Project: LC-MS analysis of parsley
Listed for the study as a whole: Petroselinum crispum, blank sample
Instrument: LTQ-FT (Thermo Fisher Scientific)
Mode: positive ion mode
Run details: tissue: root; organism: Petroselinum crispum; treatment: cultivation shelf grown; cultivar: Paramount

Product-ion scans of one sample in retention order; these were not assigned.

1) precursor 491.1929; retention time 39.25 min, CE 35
- > 70 %: 330.1005
- 10–30 %: 474.2849
- ≤ 10 %: 241.1639, 243.1156, 324.3487, 363.2576

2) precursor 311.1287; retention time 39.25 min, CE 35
- > 70 %: 279.1018
- 10–30 %: 187.0325, 251.1137, 296.1272
- ≤ 10 %: 137.0449, 247.1310

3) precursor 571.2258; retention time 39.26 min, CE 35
- > 70 %: 308.2071, 394.9106, 553.2521
- 30–70 %: 178.9800, 230.8914, 377.0495, 424.8534, 441.1860, 525.1491, 552.4551

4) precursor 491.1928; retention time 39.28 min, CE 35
- > 70 %: 162.9175, 473.3261
- 30–70 %: 161.0493, 217.0547, 311.0659, 323.2067, 329.2376, 341.1336
- 10–30 %: 301.1160, 455.1842

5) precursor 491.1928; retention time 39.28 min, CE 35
- > 70 %: 330.0971
- 10–30 %: 241.0410, 474.3931
- ≤ 10 %: 163.0197, 243.0980, 312.2934, 324.1718, 342.2418, 363.1576, 456.2838

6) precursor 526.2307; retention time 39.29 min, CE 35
- > 70 %: 187.0507, 364.3173
- 30–70 %: 514.3024
- 10–30 %: 349.0222, 379.3397, 424.1698, 436.2806, 496.1307, 507.5308, 517.7444

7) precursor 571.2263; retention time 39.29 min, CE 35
- > 70 %: 377.1575, 395.1871, 552.9078
- 30–70 %: 230.8142, 309.1114, 424.8765, 441.3265, 553.6451
- 10–30 %: 308.2872, 485.2166

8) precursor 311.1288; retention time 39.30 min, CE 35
- > 70 %: 279.1214
- 10–30 %: 187.0938, 251.1580, 296.1214
- ≤ 10 %: 247.1339

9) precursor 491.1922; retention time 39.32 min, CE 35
- > 70 %: 330.1803
- 30–70 %: 474.2275
- 10–30 %: 161.0115, 163.0709, 312.1622, 323.2767, 324.2452, 342.1673, 363.1251, 456.3669

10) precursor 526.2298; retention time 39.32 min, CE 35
- > 70 %: 364.2383
- 30–70 %: 424.1627
- 10–30 %: 299.1339, 305.3491, 365.4487, 430.4515, 455.3974, 491.4953, 508.4835, 509.3035

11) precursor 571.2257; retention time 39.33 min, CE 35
- > 70 %: 377.0677
- 30–70 %: 553.0496
- 10–30 %: 179.1268, 233.1688, 394.9760, 406.8052, 424.4836, 534.8845, 552.3160
- ≤ 10 %: 532.8785

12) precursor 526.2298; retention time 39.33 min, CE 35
- > 70 %: 351.3059
- 10–30 %: 509.4107
- ≤ 10 %: 365.1708, 491.4110, 515.8740

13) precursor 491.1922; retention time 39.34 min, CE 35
- > 70 %: 475.3319
- 30–70 %: 162.9467, 330.3432, 331.1963, 457.2747, 474.4604
- 10–30 %: 161.0806, 164.0738, 313.2722, 363.2739

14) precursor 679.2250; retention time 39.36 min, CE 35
- > 70 %: 311.1197, 323.2289
- 10–30 %: 251.1549, 279.1182, 291.1961, 341.1169

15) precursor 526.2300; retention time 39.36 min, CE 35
- > 70 %: 186.9343, 364.3013
- 30–70 %: 424.1906, 508.3380, 517.6514
- 10–30 %: 276.3167, 425.3561, 436.3995, 483.2847, 490.9097

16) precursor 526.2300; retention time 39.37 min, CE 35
- > 70 %: 351.2586
- 10–30 %: 186.9203, 363.0148, 365.2247, 509.3916
- ≤ 10 %: 227.8703, 354.2094, 364.2667, 380.2388, 482.3010

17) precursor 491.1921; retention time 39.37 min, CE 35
- > 70 %: 475.0670
- 10–30 %: 161.1053, 162.0782, 163.0685, 217.0938, 313.3232, 325.0985, 331.1061, 343.2378, 457.3804

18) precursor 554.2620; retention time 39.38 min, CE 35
- > 70 %: 491.0569
- 30–70 %: 311.2171, 323.2072, 341.2097, 373.2475
- 10–30 %: 359.0521, 374.3597, 455.3287, 473.3116, 535.1183

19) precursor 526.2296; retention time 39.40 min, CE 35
- > 70 %: 351.1993
- 30–70 %: 509.3349
- 10–30 %: 187.0496, 364.3734, 365.2987, 452.0259, 481.3115, 499.4592
- ≤ 10 %: 363.1512, 495.1927

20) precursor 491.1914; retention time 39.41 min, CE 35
- > 70 %: 475.2817
- 10–30 %: 161.0859, 163.0202, 164.1498, 313.2121, 325.2784, 331.2238, 445.3499, 457.3098, 474.5438

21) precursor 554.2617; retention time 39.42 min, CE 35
- > 70 %: 491.0154
- 30–70 %: 311.1859, 323.1631, 341.2258, 373.2196
- 10–30 %: 161.0342, 359.1039, 473.1607
- ≤ 10 %: 374.3689, 455.3446

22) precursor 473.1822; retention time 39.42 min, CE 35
- > 70 %: 323.2050
- 30–70 %: 311.2297, 455.2184
- 10–30 %: 291.2036, 341.1799
- ≤ 10 %: 217.1159, 279.0976, 353.1558, 383.2558, 437.4271

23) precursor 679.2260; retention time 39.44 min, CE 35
- > 70 %: 311.1867, 323.2335
- 30–70 %: 340.9797
- 10–30 %: 251.1500, 279.1634, 291.1328
- ≤ 10 %: 231.0897

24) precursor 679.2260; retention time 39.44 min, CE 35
- > 70 %: 311.1920, 323.2390
- 10–30 %: 279.1836, 291.1605, 308.2413, 324.2473, 341.1463, 342.2490
- ≤ 10 %: 312.1870, 661.4283

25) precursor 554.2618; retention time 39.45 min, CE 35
- > 70 %: 490.9633
- 30–70 %: 311.1679, 323.2991, 341.2399
- 10–30 %: 161.1245, 359.0636, 373.2373, 473.2094, 536.2085
- ≤ 10 %: 490.2004

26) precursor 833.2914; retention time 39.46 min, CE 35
- > 70 %: 651.8458, 685.3856, 782.5607, 793.4727, 819.5072
- 30–70 %: 525.9944, 656.3412, 664.0565, 764.5571, 814.1705

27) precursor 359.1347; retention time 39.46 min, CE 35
- > 70 %: 341.1114
- 10–30 %: 312.9963
- ≤ 10 %: 137.1189, 163.0616, 175.1464, 187.1489, 311.2483, 323.1396, 329.2419

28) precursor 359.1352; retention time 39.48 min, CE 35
- > 70 %: 341.1071
- ≤ 10 %: 163.1000, 179.1211, 312.9737, 329.2578

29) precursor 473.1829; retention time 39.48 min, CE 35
- > 70 %: 323.2087
- 30–70 %: 311.1735, 455.3400
- 10–30 %: 279.2008, 291.1585, 341.2666
- ≤ 10 %: 161.0019, 383.1935, 443.2305, 454.7288

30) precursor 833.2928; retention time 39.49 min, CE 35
- > 70 %: 489.3169, 685.4568, 710.3173, 732.6795
- 30–70 %: 403.2825, 424.9805, 432.3712, 695.3549, 703.2747, 814.4036

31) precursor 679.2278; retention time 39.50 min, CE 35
- > 70 %: 323.2350
- 30–70 %: 311.0292, 312.1212, 650.2086
- 10–30 %: 260.3049, 279.2401, 308.2408, 324.3085, 341.1916, 342.0956

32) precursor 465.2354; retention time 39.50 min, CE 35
- > 70 %: 447.2593
- 10–30 %: 420.6523, 429.3162
- ≤ 10 %: 240.0001, 294.9303, 303.1998, 315.1653, 333.2920, 446.3961, 456.1095

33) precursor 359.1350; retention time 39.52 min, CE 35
- > 70 %: 341.2453
- 30–70 %: 313.0775
- 10–30 %: 179.0154
- ≤ 10 %: 146.8183, 162.9453, 205.1395, 309.2049, 311.1994, 323.2448, 329.2139

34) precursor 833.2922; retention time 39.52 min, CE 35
- > 70 %: 670.2443, 786.7535
- 30–70 %: 309.9321, 461.7868, 508.5352, 588.5436, 656.6343, 685.4939, 724.6619, 802.3492

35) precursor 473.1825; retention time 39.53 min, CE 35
- > 70 %: 323.2128
- 30–70 %: 311.2090, 341.1573, 455.2757
- 10–30 %: 291.1809, 353.2848, 383.1607
- ≤ 10 %: 161.0531, 217.1352, 437.1671

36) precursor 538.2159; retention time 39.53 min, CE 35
- > 70 %: 495.4302, 520.4089
- 30–70 %: 409.0843, 490.9719, 506.3250, 519.7171, 521.6100
- 10–30 %: 227.1575, 340.8752, 448.2698

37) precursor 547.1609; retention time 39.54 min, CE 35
- > 70 %: 528.2226, 529.3290
- 30–70 %: 355.1896
- 10–30 %: 371.2578, 385.0320, 415.1107, 482.7432, 503.8085, 532.3576, 538.1055

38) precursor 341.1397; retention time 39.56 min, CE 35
- > 70 %: 323.2342
- 30–70 %: 137.0147, 291.0926
- 10–30 %: 160.9753, 174.9941, 309.1448, 311.1215
- ≤ 10 %: 187.0915, 217.0862, 263.1636

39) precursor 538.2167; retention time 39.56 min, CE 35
- > 70 %: 520.1047
- 30–70 %: 380.4679
- 10–30 %: 197.8982, 243.1805, 320.2907, 376.2338, 409.3472, 437.1982, 516.4467, 519.1033

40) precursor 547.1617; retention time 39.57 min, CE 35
- > 70 %: 528.3614
- 30–70 %: 355.1585, 529.3929
- 10–30 %: 384.3279, 417.0719, 501.3228, 537.5658
- ≤ 10 %: 294.2643, 442.5435, 459.3912

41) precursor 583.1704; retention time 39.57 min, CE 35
- > 70 %: 564.4937
- 30–70 %: 507.0350, 547.1397, 565.5719
- 10–30 %: 402.2547, 420.3294, 436.7336, 453.3839, 491.3657, 517.6239

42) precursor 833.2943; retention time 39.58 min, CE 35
- > 70 %: 687.7647, 816.3539
- 30–70 %: 341.4221, 456.0861, 489.4308, 504.3920, 531.5750, 566.3127, 592.4545, 780.4786

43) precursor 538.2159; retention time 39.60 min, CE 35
- > 70 %: 520.2863
- 30–70 %: 203.1748, 376.3568, 473.9714, 501.2298, 524.4083, 529.9349
- 10–30 %: 384.7250, 441.3713, 494.5267

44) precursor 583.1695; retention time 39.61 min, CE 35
- > 70 %: 564.4365, 565.3344
- 10–30 %: 402.1570, 405.9936, 417.9937, 453.5014, 490.9382, 504.8726, 555.8563, 574.5079

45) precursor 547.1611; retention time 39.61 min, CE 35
- > 70 %: 528.3240, 529.2911
- 30–70 %: 355.1108
- 10–30 %: 201.0244, 371.1739, 398.0968, 417.4067, 510.3157, 511.4129, 537.9614

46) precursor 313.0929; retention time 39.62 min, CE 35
- > 70 %: 150.9455
- 30–70 %: 295.1941
- ≤ 10 %: 168.8986, 280.1746

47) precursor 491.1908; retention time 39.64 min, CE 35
- > 70 %: 162.9299, 311.1669, 323.1272, 473.2183
- 30–70 %: 161.0251, 341.1574, 455.2649
- 10–30 %: 186.9724, 217.1150, 443.1809

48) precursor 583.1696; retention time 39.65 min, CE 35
- > 70 %: 402.1769, 564.4378, 565.3256
- 30–70 %: 404.3058, 420.1329, 539.2339
- 10–30 %: 387.0251, 492.2338, 521.1162, 538.5067

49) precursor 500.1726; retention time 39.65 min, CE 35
- > 70 %: 308.1979
- 30–70 %: 396.3176
- 10–30 %: 193.0946, 481.3136
- ≤ 10 %: 179.0898, 482.3671

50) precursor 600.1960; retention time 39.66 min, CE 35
- > 70 %: 564.2723, 582.2216
- 30–70 %: 435.1584
- 10–30 %: 246.9802, 453.3196, 471.4301, 556.1874
- ≤ 10 %: 468.0703, 515.3176, 570.3769

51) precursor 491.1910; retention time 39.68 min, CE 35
- > 70 %: 163.0279, 323.2166
- 30–70 %: 161.0157, 311.1911, 341.1148, 455.1197, 473.2609
- 10–30 %: 187.1272, 217.0934, 443.2750

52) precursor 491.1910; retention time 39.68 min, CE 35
- > 70 %: 163.0470, 324.2004, 456.2514, 474.2453
- 30–70 %: 161.0194, 164.0649, 311.1404, 312.2206, 323.2947, 341.2541

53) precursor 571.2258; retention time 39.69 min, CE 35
- > 70 %: 308.1749, 377.0667, 552.6238
- 30–70 %: 178.9995, 231.0751, 394.9901, 424.9648, 553.3026
- 10–30 %: 441.1864, 534.9916

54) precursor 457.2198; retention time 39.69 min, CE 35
- > 70 %: 249.1054
- ≤ 10 %: 411.2842, 426.4216

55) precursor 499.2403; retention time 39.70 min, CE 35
- > 70 %: 481.2171
- 10–30 %: 335.2466, 463.4240
- ≤ 10 %: 306.2483, 320.8563, 412.2607, 490.2863

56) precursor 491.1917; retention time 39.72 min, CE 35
- > 70 %: 163.0158, 323.2353
- 30–70 %: 161.0543, 311.1518, 341.1862, 455.2279, 473.2772
- 10–30 %: 187.0041, 217.0284, 301.1802

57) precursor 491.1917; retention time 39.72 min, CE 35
- > 70 %: 163.0051, 324.2484, 474.2724
- 30–70 %: 160.9879, 164.0574, 311.1635, 312.1559, 323.3851, 456.2371
- 10–30 %: 341.9090

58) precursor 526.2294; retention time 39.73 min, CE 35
- > 70 %: 365.1983, 490.9566
- 30–70 %: 364.2158, 460.4283, 462.2722, 466.9531, 507.9529
- 10–30 %: 187.1717, 293.3573, 517.8684

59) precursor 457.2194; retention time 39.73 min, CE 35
- > 70 %: 249.1193
- 10–30 %: 411.2169, 426.2743

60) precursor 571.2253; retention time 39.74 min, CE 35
- > 70 %: 552.8755
- 30–70 %: 308.2012, 377.0198, 441.0972, 534.8956
- 10–30 %: 179.0367, 231.0317, 395.1586, 425.0077, 509.6756

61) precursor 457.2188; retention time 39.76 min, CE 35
- > 70 %: 249.1887
- ≤ 10 %: 411.2466, 426.3291

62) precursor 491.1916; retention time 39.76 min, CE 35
- > 70 %: 474.2382
- 30–70 %: 163.0057, 164.0079, 342.2373, 363.2170, 456.2677, 483.5634
- 10–30 %: 319.2423, 324.1444, 471.5380

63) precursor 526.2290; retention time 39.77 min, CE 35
- > 70 %: 365.2361
- 30–70 %: 508.0212
- 10–30 %: 364.3846, 397.7559, 444.4920, 461.2039, 487.2802, 491.5685, 498.3531, 504.1144

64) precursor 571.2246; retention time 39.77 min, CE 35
- > 70 %: 377.1021, 552.6444
- 30–70 %: 179.1193, 230.9485, 308.0919, 424.8497, 534.6208, 553.3399
- 10–30 %: 441.1072, 559.0458

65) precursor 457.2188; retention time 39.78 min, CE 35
- > 70 %: 249.0886
- 30–70 %: 250.1666
- ≤ 10 %: 411.1609, 412.1422, 426.2457, 427.3187

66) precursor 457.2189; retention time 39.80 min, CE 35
- > 70 %: 249.1209
- 30–70 %: 250.1345
- ≤ 10 %: 130.0036, 411.2282, 412.1873, 426.2564, 427.3788

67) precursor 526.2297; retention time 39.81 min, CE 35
- > 70 %: 365.1873
- 10–30 %: 187.0944, 222.2313, 446.0314, 461.8207, 479.5612, 490.3880, 517.2182
- ≤ 10 %: 275.2475, 480.1628

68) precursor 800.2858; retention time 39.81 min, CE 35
- > 70 %: 393.0627, 411.1068
- 30–70 %: 248.8800, 319.2231, 441.0371, 459.1095
- 10–30 %: 231.0019, 374.8083, 405.1274, 410.4604

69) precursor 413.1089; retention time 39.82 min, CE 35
- > 70 %: 394.2282, 395.1851
- 30–70 %: 250.2214, 251.1148, 308.1732, 351.3370
- 10–30 %: 130.0875, 131.1062, 249.0553, 369.4455

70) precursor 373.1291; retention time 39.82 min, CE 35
- > 70 %: 343.0874, 355.2453
- 10–30 %: 218.9983, 325.1838
- ≤ 10 %: 299.2665, 329.1844

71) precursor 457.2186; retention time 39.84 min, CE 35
- > 70 %: 249.1152
- 30–70 %: 250.1158
- ≤ 10 %: 411.1213, 412.2644, 426.2726, 427.2436

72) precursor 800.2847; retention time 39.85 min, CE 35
- > 70 %: 393.1164, 410.9612
- 30–70 %: 319.2152, 375.0133
- 10–30 %: 230.9943, 357.1239, 392.4841, 405.2610, 441.0873, 458.9429

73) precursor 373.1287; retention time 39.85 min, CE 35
- > 70 %: 355.2069
- 30–70 %: 343.1650
- 10–30 %: 218.9801
- ≤ 10 %: 175.0934, 311.1495, 313.3796, 323.2055, 325.2598

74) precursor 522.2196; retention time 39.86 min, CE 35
- > 70 %: 360.1097
- 30–70 %: 504.1594, 505.3081
- 10–30 %: 307.3580, 342.9805, 441.3040, 474.4109, 478.3740, 486.2747, 500.2794

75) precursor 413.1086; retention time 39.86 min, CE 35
- > 70 %: 394.2847, 395.1385
- 30–70 %: 308.1274
- 10–30 %: 130.1154, 184.0175, 250.0861, 251.2114, 307.2589, 326.2192, 351.3387

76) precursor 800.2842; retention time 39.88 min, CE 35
- > 70 %: 393.0558, 410.9177
- 30–70 %: 374.9684, 441.0124
- 10–30 %: 231.0403, 248.9751, 319.2057, 357.0563, 405.1577, 458.8113

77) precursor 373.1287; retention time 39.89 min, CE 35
- > 70 %: 355.2424
- 30–70 %: 343.1443
- 10–30 %: 219.0644, 313.0975, 325.2097
- ≤ 10 %: 309.0735, 311.3810, 323.2294, 327.1536, 329.1430

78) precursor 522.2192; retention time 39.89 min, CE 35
- > 70 %: 360.1800, 503.9987
- 30–70 %: 181.1671, 359.3318
- 10–30 %: 368.1628, 447.3462, 462.2262, 468.5027, 507.9974, 513.7761

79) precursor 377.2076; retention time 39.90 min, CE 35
- > 70 %: 234.1197
- 30–70 %: 303.1744

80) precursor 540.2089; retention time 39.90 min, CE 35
- > 70 %: 362.3506, 496.2529, 503.9803, 515.3757, 521.2570, 522.4404, 524.4911
- 30–70 %: 478.4502, 486.9808, 530.7300

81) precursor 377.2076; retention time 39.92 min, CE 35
- > 70 %: 234.0970
- 30–70 %: 303.2467

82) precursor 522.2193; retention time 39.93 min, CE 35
- > 70 %: 181.0519, 504.4379
- 30–70 %: 164.9918, 294.2146, 360.2117, 378.0227, 383.1465, 459.5206, 475.3194, 486.5343

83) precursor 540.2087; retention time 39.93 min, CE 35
- > 70 %: 531.1832
- 30–70 %: 475.9874, 522.0073
- 10–30 %: 372.9738, 378.3830, 393.3411, 440.4443, 459.3094, 522.9774, 524.1476

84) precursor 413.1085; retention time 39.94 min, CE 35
- > 70 %: 394.2666
- 30–70 %: 184.0782, 351.3052, 395.1462
- 10–30 %: 130.9392, 249.2715, 250.1907, 287.9923, 381.3489, 404.0577

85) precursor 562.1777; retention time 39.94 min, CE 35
- > 70 %: 395.0398
- 30–70 %: 412.8654
- 10–30 %: 345.1069, 377.1956
- ≤ 10 %: 359.0822, 363.1666, 381.1304, 543.3475

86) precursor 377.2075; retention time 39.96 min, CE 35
- > 70 %: 234.1173
- 30–70 %: 303.1682

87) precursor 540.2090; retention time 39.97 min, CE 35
- > 70 %: 531.3224
- 30–70 %: 411.1437, 450.1531, 475.7689, 515.2748
- 10–30 %: 346.1152, 457.7887, 502.9603, 521.3782, 522.2770

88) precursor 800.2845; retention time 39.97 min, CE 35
- > 70 %: 392.9146, 410.9675
- 30–70 %: 375.0771
- 10–30 %: 231.0321, 248.8999, 319.0808, 374.3803, 394.0764, 441.2961, 458.6564

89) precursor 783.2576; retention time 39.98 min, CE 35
- > 70 %: 535.1404
- 10–30 %: 287.1619
- ≤ 10 %: 329.1544, 517.3033, 577.1191

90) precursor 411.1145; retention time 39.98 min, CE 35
- > 70 %: 249.1733, 287.2028
- 30–70 %: 129.9866, 307.2689, 380.2519, 393.3576
- 10–30 %: 325.2714
- ≤ 10 %: 330.0903, 367.1960, 401.9722

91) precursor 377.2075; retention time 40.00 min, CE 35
- > 70 %: 234.1348
- 30–70 %: 303.2169
- 10–30 %: 235.1362, 304.3093

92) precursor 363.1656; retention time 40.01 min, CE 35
- > 70 %: 345.2027
- 10–30 %: 182.9772, 201.0332, 234.1405, 303.2685, 327.1761, 353.7633
- ≤ 10 %: 339.8213

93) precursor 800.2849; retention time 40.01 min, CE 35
- > 70 %: 392.9138, 410.8598
- 30–70 %: 375.0645
- 10–30 %: 230.9994, 248.9848, 319.0401, 357.1464, 423.0749, 441.0237, 459.0480

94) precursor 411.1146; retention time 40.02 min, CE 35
- > 70 %: 249.2047, 287.0906, 393.1504
- 30–70 %: 130.0110, 307.2291, 380.2534
- 10–30 %: 325.2863, 402.3225
- ≤ 10 %: 351.3689, 364.9578

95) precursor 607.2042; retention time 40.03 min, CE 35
- > 70 %: 589.3365
- 10–30 %: 409.4092, 431.4161, 491.3464, 541.1774, 559.5743, 561.0906, 563.5419, 588.3975, 590.3210

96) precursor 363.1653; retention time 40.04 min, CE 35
- > 70 %: 345.2133
- 10–30 %: 182.9850
- ≤ 10 %: 200.8422

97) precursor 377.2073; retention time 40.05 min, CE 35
- > 70 %: 234.1351
- 30–70 %: 303.1968
- 10–30 %: 235.1701, 304.2223

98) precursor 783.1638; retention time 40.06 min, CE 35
- > 70 %: 535.2020
- 10–30 %: 287.1683
- ≤ 10 %: 329.2498, 517.2748, 577.2043

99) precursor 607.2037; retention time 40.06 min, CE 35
- > 70 %: 589.2466
- 30–70 %: 491.3629, 588.5701
- 10–30 %: 392.4505, 431.2920, 473.3651, 561.1598, 563.1454, 571.2291, 590.3749

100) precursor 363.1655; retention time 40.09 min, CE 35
- > 70 %: 345.1867
- 10–30 %: 182.9619, 200.8438
- ≤ 10 %: 303.2152
